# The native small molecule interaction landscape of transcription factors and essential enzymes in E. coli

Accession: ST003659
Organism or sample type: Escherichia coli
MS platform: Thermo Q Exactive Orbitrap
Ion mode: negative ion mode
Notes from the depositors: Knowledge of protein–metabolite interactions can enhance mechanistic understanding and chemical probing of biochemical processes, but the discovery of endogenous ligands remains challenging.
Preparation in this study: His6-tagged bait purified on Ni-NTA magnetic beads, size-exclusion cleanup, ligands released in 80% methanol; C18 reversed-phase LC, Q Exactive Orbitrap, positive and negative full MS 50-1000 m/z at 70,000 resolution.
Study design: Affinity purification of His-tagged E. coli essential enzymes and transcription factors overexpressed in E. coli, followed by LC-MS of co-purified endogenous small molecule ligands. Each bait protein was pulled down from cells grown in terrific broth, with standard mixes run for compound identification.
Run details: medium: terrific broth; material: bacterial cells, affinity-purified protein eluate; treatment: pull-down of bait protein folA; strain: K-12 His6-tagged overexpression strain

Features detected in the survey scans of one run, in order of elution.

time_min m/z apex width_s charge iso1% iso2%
0.17 310.877 1.0e4 8 - - -
0.17 181.122 9.7e3 12 - - -
0.21 208.934 8.4e3 6 - - -
0.23 286.002 1.1e4 12 - - -
0.25 107.016 1.1e4 24 - - -
0.25 179.107 1.1e4 6 - - -
0.25 164.034 1.0e4 15 - - -
0.32 148.039 1.2e4 19 - - -
0.32 217.071 9.2e3 6 - - -
0.34 275.880 1.3e4 22 - - -
0.34 149.955 1.2e4 12 - - -
0.36 214.152 1.1e4 12 - - -
0.36 196.097 1.0e4 24 - - -
0.38 193.050 1.2e4 10 - - -
0.38 236.173 1.1e4 13 - - -
0.38 373.818 1.1e4 6 - - -
0.38 280.983 8.5e3 12 - - -
0.40 270.903 1.5e4 37 - - -
0.40 265.144 1.1e4 31 - - -
0.40 492.808 9.6e3 6 - - -
0.45 336.815 1.5e4 30 - - -
0.45 197.909 1.4e4 18 - - -
0.45 132.922 1.4e4 40 - - -
0.45 134.060 1.0e4 33 - - -
0.45 311.150 1.0e4 18 - - -
0.47 352.857 1.4e4 18 - - -
0.47 129.036 1.1e4 31 - - -
0.49 151.987 1.1e4 8 - - -
0.49 172.974 1.0e4 14 - - -
0.49 241.071 1.0e4 15 - - -
0.49 237.149 9.6e3 8 - - -
0.49 207.065 9.2e3 27 - - -
0.49 310.877 9.2e3 22 - - -
0.49 106.927 8.2e3 12 - - -
0.51 196.082 1.4e4 31 - - -
0.51 181.122 9.5e3 12 - - -
0.53 178.071 9.7e4 51 - - -
0.53 1481.959 1.1e4 28 - - -
0.53 313.165 1.0e4 21 - - -
0.57 274.887 1.5e4 40 - - -
